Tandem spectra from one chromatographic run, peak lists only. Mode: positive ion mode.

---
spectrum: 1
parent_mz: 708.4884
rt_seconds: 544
mass_to_charge: [87.0489, 89.0640, 99.0840, 115.0795, 117.0956, 133.0898, 144.0812, 157.1264, 175.1363, 177.1170, 349.1866, 623.3975, 649.0977, 670.4567, 670.9567, 671.4562, 706.4658, 706.9670]
height: [13, 9, 16, 11, 23, 19, 10, 15, 17, 16, 10, 12, 11, 20, 15, 14, 100, 83]

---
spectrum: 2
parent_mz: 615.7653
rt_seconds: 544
mass_to_charge: [99.0856, 117.0948, 133.0877, 175.1362, 177.1170, 286.0117, 299.0635, 349.1883, 355.0741, 356.0750, 357.0706, 373.0995, 393.2123, 447.2916, 451.2468, 505.3339, 509.2980, 567.3377]
height: [36, 100, 41, 45, 36, 39, 45, 37, 67, 73, 87, 36, 39, 50, 42, 35, 38, 61]

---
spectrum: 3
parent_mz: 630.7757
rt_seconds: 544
mass_to_charge: [223.0665, 224.0669, 225.0458, 281.0549, 285.0121, 286.0134, 297.0850, 299.0639, 300.0651, 301.0629, 355.0714, 356.0725, 357.0690, 359.0292, 360.0304, 371.1025, 372.1042, 429.0894]
height: [54, 14, 23, 11, 36, 9, 10, 54, 16, 9, 100, 40, 22, 26, 9, 23, 10, 10]

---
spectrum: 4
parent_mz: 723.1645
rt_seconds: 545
mass_to_charge: [87.0486, 89.0622, 99.0831, 117.0948, 133.0886, 157.1259, 175.1361, 313.2052, 535.3474, 663.4373, 663.7739, 664.1149, 668.7687, 693.4537, 708.4734, 720.4731, 721.1135, 721.4872]
height: [9, 9, 17, 18, 12, 12, 17, 9, 9, 11, 11, 18, 12, 12, 12, 16, 9, 100]

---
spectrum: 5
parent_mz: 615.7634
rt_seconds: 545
mass_to_charge: [87.0501, 99.0856, 115.0791, 117.0960, 133.0898, 157.1259, 175.1365, 223.0649, 287.0075, 355.0705, 356.0728, 357.0686, 358.0707, 389.2494, 393.2091, 447.2920, 451.2552, 505.3340]
height: [45, 55, 38, 93, 43, 38, 69, 49, 46, 46, 67, 100, 39, 80, 51, 57, 35, 51]

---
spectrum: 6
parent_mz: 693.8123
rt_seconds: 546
mass_to_charge: [99.0858, 115.0813, 117.0950, 133.0900, 144.0806, 157.1261, 175.1362, 177.1169, 389.2505, 391.2294, 447.2905, 507.3229, 565.3560, 633.1497, 634.0956, 634.4222, 639.4036, 691.4515]
height: [33, 34, 100, 72, 30, 35, 72, 36, 30, 33, 33, 28, 27, 33, 45, 41, 37, 30]

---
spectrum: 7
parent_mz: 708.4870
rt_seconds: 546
mass_to_charge: [87.0473, 99.0842, 108.0894, 115.0804, 117.0952, 133.0896, 144.0814, 157.1266, 166.0940, 175.1362, 233.1784, 419.2536, 505.3325, 648.7672, 649.0998, 679.4588, 706.4690, 706.9724]
height: [18, 15, 14, 19, 47, 40, 12, 25, 15, 34, 17, 15, 12, 22, 39, 16, 100, 66]

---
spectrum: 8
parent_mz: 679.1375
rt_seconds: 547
mass_to_charge: [87.0487, 89.0643, 99.0838, 108.0897, 115.0799, 117.0948, 133.0883, 157.1244, 175.1369, 177.1154, 393.2141, 447.2953, 535.3486, 623.3967, 625.3895, 676.4357, 677.0984, 677.4337]
height: [64, 35, 26, 29, 55, 100, 52, 46, 57, 39, 25, 25, 25, 23, 27, 50, 28, 29]

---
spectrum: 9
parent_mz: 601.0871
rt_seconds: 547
mass_to_charge: [87.0471, 99.0850, 115.0792, 117.0954, 133.0900, 157.1253, 175.1347, 233.1787, 313.2016, 349.1852, 389.2542, 407.2237, 447.2964, 465.2708, 505.3345, 523.3112, 563.3807, 581.3542]
height: [33, 45, 28, 100, 29, 27, 45, 35, 38, 40, 54, 27, 46, 28, 59, 39, 30, 45]

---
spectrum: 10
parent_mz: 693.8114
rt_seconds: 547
mass_to_charge: [87.0494, 99.0847, 115.0799, 117.0952, 133.0895, 175.1365, 177.1148, 349.1876, 389.2565, 447.2943, 463.2867, 505.3311, 563.3757, 621.4213, 634.4144, 678.7822, 691.4492, 692.0950]
height: [63, 48, 83, 100, 60, 80, 38, 40, 57, 39, 39, 39, 41, 45, 35, 56, 35, 39]

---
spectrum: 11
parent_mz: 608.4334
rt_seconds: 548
mass_to_charge: [117.0960, 133.0898, 223.0633, 285.0115, 299.0659, 307.2282, 349.1824, 355.0716, 389.2479, 447.2899, 505.3367, 563.3735, 605.3926, 605.4741, 606.0645, 606.3912, 606.4843, 606.6380]
height: [34, 32, 31, 30, 26, 26, 36, 65, 32, 37, 37, 37, 54, 100, 45, 58, 30, 26]

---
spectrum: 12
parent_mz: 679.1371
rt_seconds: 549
mass_to_charge: [87.0490, 89.0634, 99.0839, 117.0948, 133.0882, 157.1252, 166.0947, 175.1359, 177.1164, 233.1802, 389.2478, 447.2974, 667.4196, 675.9330, 676.0871, 676.4265, 677.0949, 677.4482]
height: [53, 49, 62, 100, 90, 61, 77, 64, 43, 41, 41, 48, 42, 47, 60, 54, 43, 53]

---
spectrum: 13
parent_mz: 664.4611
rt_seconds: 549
mass_to_charge: [87.0496, 99.0842, 108.0899, 115.0789, 117.0951, 133.0894, 157.1263, 173.1001, 175.1369, 177.1165, 374.2328, 405.2520, 447.2886, 595.3668, 653.4117, 661.4280, 662.0807, 662.4330]
height: [52, 51, 32, 57, 100, 85, 39, 31, 72, 55, 37, 30, 43, 31, 32, 63, 48, 41]

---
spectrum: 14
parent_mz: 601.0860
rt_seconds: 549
mass_to_charge: [87.0499, 89.0649, 103.0436, 117.0945, 133.0891, 157.1282, 175.1358, 313.2021, 389.2522, 421.2369, 447.2962, 448.3011, 454.2817, 483.3091, 505.3368, 563.3802, 581.3450, 595.3652]
height: [38, 32, 31, 100, 36, 29, 93, 27, 89, 30, 67, 32, 41, 33, 51, 30, 32, 44]

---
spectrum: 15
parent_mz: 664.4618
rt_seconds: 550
mass_to_charge: [87.0501, 89.0634, 99.0843, 115.0784, 117.0951, 133.0903, 157.1263, 175.1372, 177.1173, 233.1772, 389.2555, 447.2886, 481.2618, 563.3691, 597.3440, 609.4230, 655.3917, 661.4199]
height: [57, 51, 41, 44, 100, 66, 41, 59, 32, 40, 40, 35, 32, 33, 30, 39, 28, 38]

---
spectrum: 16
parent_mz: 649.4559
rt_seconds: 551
mass_to_charge: [99.0851, 115.0799, 117.0946, 133.0882, 144.0817, 157.1277, 175.1345, 177.1152, 349.1857, 361.2221, 389.2485, 391.2314, 447.2946, 621.4193, 646.4891, 646.7406, 647.0845, 647.4318]
height: [28, 28, 100, 67, 36, 43, 68, 32, 28, 31, 30, 31, 38, 31, 42, 50, 46, 39]

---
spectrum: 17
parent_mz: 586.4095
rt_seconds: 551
mass_to_charge: [115.0783, 117.0945, 133.0900, 157.1270, 175.1363, 299.1414, 301.1588, 319.1763, 371.2405, 374.2322, 389.2543, 446.7929, 447.2908, 505.3347, 563.3726, 584.3768, 584.6240, 584.8775]
height: [32, 82, 55, 35, 49, 69, 100, 30, 30, 27, 78, 26, 68, 50, 29, 47, 46, 38]

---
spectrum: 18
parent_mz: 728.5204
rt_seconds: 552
mass_to_charge: [87.0495, 99.0849, 115.0799, 117.0953, 133.0918, 157.1091, 157.1246, 175.1355, 186.1271, 233.1785, 313.1991, 331.2095, 389.2534, 447.2928, 505.3358, 563.3777, 621.4174, 679.4590]
height: [34, 34, 24, 100, 27, 29, 38, 65, 26, 28, 27, 29, 63, 88, 81, 75, 47, 36]

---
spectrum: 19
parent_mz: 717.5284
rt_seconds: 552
mass_to_charge: [99.0845, 115.0789, 117.0952, 157.1075, 157.1259, 175.1369, 233.1774, 313.1998, 331.2108, 389.2523, 390.2561, 447.2945, 448.2964, 505.3353, 563.3776, 564.3788, 621.4160, 679.4615]
height: [24, 25, 100, 22, 31, 64, 37, 26, 30, 91, 22, 93, 33, 87, 72, 26, 60, 52]

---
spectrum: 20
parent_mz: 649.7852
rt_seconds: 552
mass_to_charge: [87.0488, 89.0647, 99.0844, 108.0904, 115.0787, 117.0956, 133.0894, 144.0788, 157.1255, 175.1369, 177.1164, 233.1763, 349.1880, 447.2927, 505.3364, 553.3239, 611.3595, 647.4277]
height: [49, 54, 39, 35, 44, 100, 64, 37, 35, 71, 38, 38, 35, 53, 30, 34, 34, 52]

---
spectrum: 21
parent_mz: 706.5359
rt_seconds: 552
mass_to_charge: [87.0485, 99.0841, 108.0902, 115.0791, 117.0945, 133.0912, 137.1095, 157.1257, 175.1371, 233.1774, 649.4288, 649.7599, 650.0997, 702.7823, 703.1201, 703.4548, 703.7914, 704.1248]
height: [45, 31, 49, 33, 74, 12, 25, 29, 71, 20, 32, 32, 14, 28, 100, 80, 41, 19]

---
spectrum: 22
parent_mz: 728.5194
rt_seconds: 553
mass_to_charge: [87.0486, 99.0852, 115.0802, 117.0952, 133.0907, 157.1255, 175.1358, 233.1781, 313.2007, 331.2096, 389.2510, 447.2932, 448.2961, 505.3368, 506.3424, 563.3755, 621.4178, 679.4564]
height: [29, 45, 37, 84, 39, 37, 60, 40, 41, 40, 100, 100, 30, 89, 32, 85, 65, 52]

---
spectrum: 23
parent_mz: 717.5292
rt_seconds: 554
mass_to_charge: [99.0848, 115.0793, 117.0946, 157.1249, 175.1372, 186.1276, 233.1772, 313.2004, 331.2108, 389.2525, 447.2949, 505.3346, 506.3395, 563.3741, 621.4174, 679.4575, 713.8049, 714.1412]
height: [27, 32, 83, 29, 56, 29, 36, 30, 33, 100, 91, 81, 26, 67, 63, 48, 35, 24]

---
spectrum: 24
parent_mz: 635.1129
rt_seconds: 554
mass_to_charge: [87.0495, 89.0632, 115.0792, 117.0948, 133.0887, 175.1360, 349.1887, 389.2510, 393.2125, 447.2923, 509.2926, 563.3739, 625.3758, 631.9052, 632.1580, 632.4100, 632.6556, 633.1511]
height: [29, 30, 40, 63, 44, 40, 29, 35, 45, 48, 35, 33, 30, 57, 95, 100, 38, 52]

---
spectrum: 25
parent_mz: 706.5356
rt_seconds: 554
mass_to_charge: [87.0488, 99.0845, 108.0904, 115.0786, 117.0951, 133.0914, 137.1107, 157.1264, 175.1369, 233.1789, 649.4304, 649.7588, 650.0984, 702.7872, 703.1213, 703.4573, 703.7910, 704.1244]
height: [61, 44, 68, 47, 100, 41, 30, 63, 75, 25, 49, 48, 26, 22, 92, 99, 53, 22]

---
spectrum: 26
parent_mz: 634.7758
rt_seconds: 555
mass_to_charge: [87.0491, 89.0635, 115.0784, 117.0948, 157.1262, 175.1363, 349.1864, 389.2516, 393.2113, 447.2937, 505.3314, 567.3321, 625.3748, 631.9059, 632.1604, 632.4105, 632.6560, 633.1520]
height: [36, 32, 36, 100, 34, 79, 53, 70, 63, 59, 52, 34, 41, 78, 95, 93, 45, 45]

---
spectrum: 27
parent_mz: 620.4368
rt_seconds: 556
mass_to_charge: [87.0493, 89.0638, 99.0847, 115.0787, 117.0947, 175.1371, 233.1794, 349.1879, 389.2506, 447.2962, 455.9889, 465.2662, 475.9966, 477.9926, 523.3127, 540.0075, 558.0186, 581.3525]
height: [35, 36, 42, 35, 89, 67, 33, 32, 32, 41, 26, 27, 28, 35, 34, 100, 48, 53]

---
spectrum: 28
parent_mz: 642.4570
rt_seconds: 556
mass_to_charge: [99.0852, 117.0938, 133.0894, 175.1363, 177.1143, 233.1778, 389.2507, 393.2072, 411.2472, 447.2946, 469.2897, 505.3356, 620.0801, 620.4174, 621.4177, 639.4114, 639.7454, 640.0810]
height: [42, 75, 60, 83, 38, 38, 90, 47, 44, 75, 42, 61, 55, 50, 65, 100, 87, 79]

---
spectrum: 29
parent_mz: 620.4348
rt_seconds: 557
mass_to_charge: [99.0841, 115.0786, 117.0954, 133.0905, 175.1378, 349.1875, 389.2509, 407.2313, 447.2883, 455.9926, 465.2702, 477.9883, 505.3325, 523.3120, 540.0065, 558.0165, 563.3771, 581.3565]
height: [37, 38, 96, 43, 74, 53, 49, 48, 57, 42, 43, 51, 50, 60, 100, 40, 42, 53]

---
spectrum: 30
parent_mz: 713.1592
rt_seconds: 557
mass_to_charge: [87.0504, 89.0653, 99.0847, 115.0787, 117.0948, 133.0905, 157.1257, 175.1359, 349.1887, 389.2568, 433.2750, 447.2925, 503.3200, 505.3357, 563.3726, 621.4240, 679.4626, 711.4540]
height: [30, 38, 49, 51, 100, 52, 35, 61, 27, 50, 32, 60, 29, 51, 35, 45, 35, 31]

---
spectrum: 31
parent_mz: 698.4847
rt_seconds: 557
mass_to_charge: [87.0485, 89.0641, 99.0841, 115.0789, 117.0947, 133.0896, 157.1262, 166.0943, 175.1374, 177.1179, 233.1746, 347.2050, 349.1827, 377.2138, 393.2141, 447.2865, 681.4473, 695.4417]
height: [46, 48, 45, 43, 93, 100, 65, 39, 79, 52, 49, 45, 42, 40, 49, 38, 43, 69]

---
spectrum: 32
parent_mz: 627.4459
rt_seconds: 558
mass_to_charge: [89.0647, 99.0852, 117.0947, 133.0901, 175.1356, 331.2119, 349.1811, 389.2505, 407.2248, 418.2569, 447.2922, 505.3356, 563.3754, 605.7372, 624.7372, 625.0714, 625.4034, 625.7456]
height: [31, 42, 69, 40, 56, 36, 32, 68, 56, 39, 90, 64, 47, 33, 70, 100, 62, 35]

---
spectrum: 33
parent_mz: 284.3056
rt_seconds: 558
mass_to_charge: [69.0748, 70.0705, 84.0852, 97.1047, 266.2842, 267.2858]
height: [38, 41, 100, 30, 90, 26]

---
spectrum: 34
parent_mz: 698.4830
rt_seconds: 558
mass_to_charge: [87.0494, 89.0645, 99.0845, 115.0794, 117.0952, 133.0900, 157.1253, 175.1364, 177.1164, 233.1741, 349.1839, 389.2480, 447.2873, 481.2619, 637.4146, 653.4062, 683.4240, 695.4528]
height: [44, 64, 59, 42, 91, 100, 52, 97, 78, 58, 41, 54, 53, 41, 46, 55, 51, 75]

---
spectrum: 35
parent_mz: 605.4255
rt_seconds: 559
mass_to_charge: [87.0482, 99.0850, 108.0904, 115.0793, 117.0949, 133.0893, 157.1258, 175.1362, 363.1999, 389.2559, 421.2436, 447.2951, 479.2821, 505.3352, 537.3254, 563.3788, 595.3684, 603.4021]
height: [37, 34, 51, 36, 100, 31, 49, 59, 34, 47, 42, 72, 32, 36, 33, 42, 46, 37]

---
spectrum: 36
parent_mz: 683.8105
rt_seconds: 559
mass_to_charge: [87.0481, 99.0838, 108.0908, 115.0793, 117.0945, 133.0901, 157.1258, 175.1347, 177.1163, 405.2498, 447.2886, 623.4020, 628.7563, 651.4361, 667.4241, 680.7672, 681.0971, 681.4362]
height: [51, 61, 42, 55, 91, 91, 54, 62, 73, 39, 39, 42, 36, 44, 40, 42, 100, 51]

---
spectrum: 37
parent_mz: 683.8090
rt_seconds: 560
mass_to_charge: [87.0493, 89.0642, 99.0849, 115.0792, 117.0955, 133.0903, 157.1260, 175.1366, 177.1156, 393.2127, 419.2647, 447.2928, 505.3369, 629.1005, 668.7748, 680.7626, 681.1006, 681.4393]
height: [60, 35, 48, 61, 70, 100, 41, 63, 63, 31, 33, 28, 32, 30, 30, 48, 36, 51]

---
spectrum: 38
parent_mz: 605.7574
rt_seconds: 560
mass_to_charge: [115.0798, 117.0945, 133.0891, 157.1241, 175.1353, 233.1774, 377.2211, 389.2513, 421.2411, 432.2721, 447.2927, 448.3001, 479.2854, 490.3108, 505.3315, 537.3218, 563.3785, 603.4029]
height: [43, 95, 46, 51, 66, 51, 44, 88, 49, 40, 100, 41, 47, 42, 90, 50, 74, 51]

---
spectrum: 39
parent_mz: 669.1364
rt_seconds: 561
mass_to_charge: [87.0486, 89.0643, 99.0853, 115.0808, 117.0951, 133.0904, 157.1253, 175.1363, 177.1169, 233.1775, 349.1832, 377.2183, 405.2509, 419.2614, 447.2934, 666.0882, 666.4240, 666.7587]
height: [30, 46, 35, 42, 100, 78, 42, 76, 42, 40, 42, 31, 37, 30, 33, 60, 59, 34]

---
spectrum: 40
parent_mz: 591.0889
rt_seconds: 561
mass_to_charge: [87.0496, 99.0842, 115.0786, 117.0949, 175.1356, 233.1773, 319.1763, 331.2112, 377.2172, 389.2568, 435.2540, 447.2942, 493.3014, 505.3332, 551.3396, 587.8845, 588.1298, 588.3830]
height: [37, 41, 56, 99, 54, 43, 45, 37, 47, 63, 47, 49, 75, 48, 38, 48, 100, 50]

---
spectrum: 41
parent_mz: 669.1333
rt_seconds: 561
mass_to_charge: [87.0479, 89.0641, 99.0845, 108.0906, 115.0799, 117.0945, 133.0897, 157.1260, 175.1372, 177.1156, 233.1785, 389.2505, 449.2727, 507.3128, 563.3783, 666.4302, 666.7650, 667.4266]
height: [39, 58, 75, 40, 68, 84, 100, 67, 70, 51, 36, 40, 43, 36, 40, 48, 44, 39]

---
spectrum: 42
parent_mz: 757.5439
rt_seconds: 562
mass_to_charge: [87.0489, 108.0902, 115.0792, 117.0953, 157.1253, 175.1365, 177.1172, 233.1779, 389.2518, 447.2926, 505.3351, 563.3784, 621.4190, 679.4623, 698.1248, 698.4634, 698.7947, 737.5036]
height: [30, 27, 35, 100, 49, 88, 29, 44, 44, 56, 56, 50, 49, 28, 44, 57, 43, 37]

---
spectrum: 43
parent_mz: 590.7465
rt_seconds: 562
mass_to_charge: [87.0497, 89.0647, 99.0847, 108.0899, 117.0945, 133.0886, 175.1363, 377.2128, 389.2537, 435.2589, 439.2796, 447.2946, 493.2982, 505.3373, 563.3754, 587.8788, 588.1338, 588.3821]
height: [35, 46, 54, 54, 100, 35, 53, 33, 46, 49, 30, 68, 45, 70, 35, 52, 86, 56]

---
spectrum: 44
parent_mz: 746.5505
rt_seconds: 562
mass_to_charge: [99.0848, 115.0799, 117.0948, 157.1251, 175.1360, 186.1270, 233.1781, 313.2021, 331.2127, 389.2536, 447.2947, 448.2994, 505.3364, 563.3778, 621.4179, 679.4613, 680.4681, 737.5052]
height: [25, 29, 92, 39, 62, 24, 33, 25, 32, 88, 100, 29, 92, 73, 68, 46, 22, 48]

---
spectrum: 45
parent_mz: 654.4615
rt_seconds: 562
mass_to_charge: [99.0847, 115.0785, 117.0946, 133.0893, 157.1275, 175.1352, 177.1172, 233.1757, 377.2148, 391.2300, 405.2454, 449.2727, 463.2916, 609.3799, 623.3978, 651.4167, 651.7430, 652.0831]
height: [93, 74, 100, 89, 58, 77, 57, 61, 47, 50, 44, 48, 44, 48, 54, 87, 92, 65]

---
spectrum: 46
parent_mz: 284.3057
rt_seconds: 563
mass_to_charge: [69.0748, 70.0705, 71.0914, 83.0898, 84.0865, 85.1066, 97.1058, 266.2888]
height: [23, 40, 18, 57, 96, 18, 24, 100]

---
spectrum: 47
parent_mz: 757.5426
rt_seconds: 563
mass_to_charge: [99.0851, 115.0796, 117.0952, 157.1072, 157.1265, 175.1367, 186.1279, 233.1776, 331.2115, 389.2525, 447.2957, 505.3368, 563.3749, 621.4205, 679.4614, 698.1273, 698.4637, 737.5005]
height: [36, 30, 100, 38, 54, 77, 44, 37, 30, 85, 94, 97, 84, 68, 66, 33, 43, 44]

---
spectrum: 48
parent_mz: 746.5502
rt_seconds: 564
mass_to_charge: [99.0857, 117.0949, 157.1080, 157.1262, 175.1371, 186.1281, 233.1772, 313.2006, 331.2118, 389.2535, 447.2940, 448.2973, 505.3357, 506.3379, 563.3775, 621.4191, 679.4608, 737.5015]
height: [27, 80, 24, 28, 66, 29, 39, 27, 32, 80, 100, 24, 98, 25, 71, 68, 47, 46]

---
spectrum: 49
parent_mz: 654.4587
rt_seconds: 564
mass_to_charge: [87.0491, 89.0643, 99.0846, 115.0805, 117.0960, 133.0899, 157.1263, 175.1363, 233.1769, 375.2364, 389.2538, 393.2147, 447.2944, 451.2558, 505.3309, 509.2960, 567.3412, 651.4260]
height: [45, 55, 33, 35, 100, 41, 50, 67, 34, 35, 53, 35, 40, 38, 37, 40, 36, 42]

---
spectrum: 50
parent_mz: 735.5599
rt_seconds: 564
mass_to_charge: [87.0487, 99.0854, 108.0901, 115.0792, 117.0947, 157.1258, 175.1364, 233.1791, 282.2809, 554.5153, 555.5197, 572.5248, 732.1504, 732.4858, 732.8195, 733.1538, 733.4873, 733.8224]
height: [5, 5, 9, 6, 14, 6, 11, 5, 6, 15, 5, 6, 57, 100, 63, 36, 11, 5]

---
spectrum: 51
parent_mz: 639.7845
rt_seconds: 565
mass_to_charge: [87.0496, 89.0643, 99.0852, 108.0911, 115.0795, 117.0955, 133.0890, 157.1250, 175.1347, 177.1166, 233.1779, 389.2517, 405.2468, 447.2941, 477.3041, 636.7399, 637.0693, 637.4111]
height: [57, 36, 47, 60, 43, 100, 65, 42, 76, 35, 51, 47, 39, 44, 44, 39, 38, 49]

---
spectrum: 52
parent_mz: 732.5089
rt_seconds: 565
mass_to_charge: [87.0492, 99.0846, 108.0910, 115.0798, 117.0956, 133.0902, 137.1111, 157.1271, 175.1357, 177.1151, 233.1788, 282.2814, 300.2907, 554.5160, 555.5226, 572.5255, 728.9988, 729.5074]
height: [70, 49, 56, 61, 100, 41, 41, 71, 93, 22, 43, 37, 28, 81, 32, 47, 63, 43]

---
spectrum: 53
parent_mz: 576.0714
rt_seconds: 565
mass_to_charge: [99.0856, 108.0895, 117.0943, 157.1261, 175.1356, 233.1797, 313.2010, 331.2102, 389.2543, 391.2328, 417.2675, 429.2820, 447.2954, 449.2720, 505.3348, 507.3160, 563.3779, 573.4307]
height: [50, 61, 76, 46, 52, 48, 53, 53, 73, 62, 36, 36, 100, 42, 37, 38, 52, 36]

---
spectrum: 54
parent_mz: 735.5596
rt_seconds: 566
mass_to_charge: [87.0483, 108.0907, 115.0802, 117.0950, 157.1261, 175.1372, 554.5175, 732.1514, 732.4855, 732.8190, 733.1539, 733.4890, 733.8266]
height: [3, 3, 4, 6, 3, 4, 4, 61, 100, 66, 33, 13, 4]

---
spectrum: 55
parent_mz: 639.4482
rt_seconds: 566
mass_to_charge: [87.0487, 89.0640, 99.0839, 115.0791, 117.0953, 133.0902, 157.1263, 175.1369, 349.1859, 389.2484, 421.2396, 447.2945, 465.2705, 505.3336, 523.3115, 635.9127, 636.1687, 636.4164]
height: [51, 42, 46, 48, 100, 83, 62, 72, 63, 51, 44, 39, 42, 42, 48, 87, 39, 53]

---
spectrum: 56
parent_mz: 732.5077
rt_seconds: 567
mass_to_charge: [87.0489, 89.0636, 99.0847, 108.0898, 115.0782, 117.0953, 133.0896, 144.0809, 157.1263, 175.1364, 177.1157, 233.1781, 554.5231, 678.1043, 678.4542, 717.4739, 729.0009, 729.4939]
height: [48, 26, 47, 25, 38, 100, 50, 21, 50, 72, 19, 31, 22, 23, 22, 23, 43, 41]

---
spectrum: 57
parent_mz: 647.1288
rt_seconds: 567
mass_to_charge: [99.0848, 117.0951, 133.0896, 157.1264, 175.1363, 349.1875, 389.2498, 407.2274, 447.2914, 476.2993, 505.3265, 563.3738, 621.4169, 625.0831, 644.0839, 644.4185, 644.7558, 645.0867]
height: [40, 88, 57, 39, 80, 57, 94, 38, 89, 49, 84, 70, 47, 56, 91, 92, 100, 47]

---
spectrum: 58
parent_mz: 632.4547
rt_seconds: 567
mass_to_charge: [89.0640, 99.0848, 115.0795, 117.0945, 133.0899, 157.1254, 175.1367, 363.2020, 389.2523, 396.2405, 425.2703, 447.2908, 454.2890, 505.3333, 629.4108, 629.7438, 630.0793, 630.4090]
height: [30, 23, 35, 68, 32, 26, 39, 25, 33, 20, 27, 33, 27, 30, 95, 100, 84, 38]

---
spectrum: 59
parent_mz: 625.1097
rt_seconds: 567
mass_to_charge: [87.0491, 99.0847, 108.0900, 115.0800, 117.0941, 133.0897, 175.1336, 363.2020, 389.2543, 447.2943, 477.9921, 479.2825, 505.3340, 537.3240, 540.0065, 558.0195, 622.0297, 623.0319]
height: [4, 3, 3, 4, 9, 3, 5, 3, 4, 5, 4, 4, 4, 3, 12, 4, 100, 18]

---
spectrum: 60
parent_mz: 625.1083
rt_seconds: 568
mass_to_charge: [87.0482, 108.0904, 115.0792, 117.0949, 133.0894, 157.1262, 175.1349, 233.1789, 363.2019, 389.2530, 421.2435, 447.2949, 477.9890, 479.2835, 537.3271, 540.0059, 622.0298, 623.0322]
height: [4, 4, 5, 10, 5, 5, 5, 4, 5, 5, 5, 6, 5, 5, 6, 13, 100, 19]

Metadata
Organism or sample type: Mus musculus
Instrument: impact
Study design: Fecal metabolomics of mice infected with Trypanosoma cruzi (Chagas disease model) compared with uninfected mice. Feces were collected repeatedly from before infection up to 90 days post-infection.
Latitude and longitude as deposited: 32.84 N, 117.26 W
Material: feces
Infection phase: post
Method: LC-MS C18 positive ESI, maXis Impact
Extract: 50% methanol
Time: day 64 post-infection
Treatment: uninfected control
Health: healthy
Accession: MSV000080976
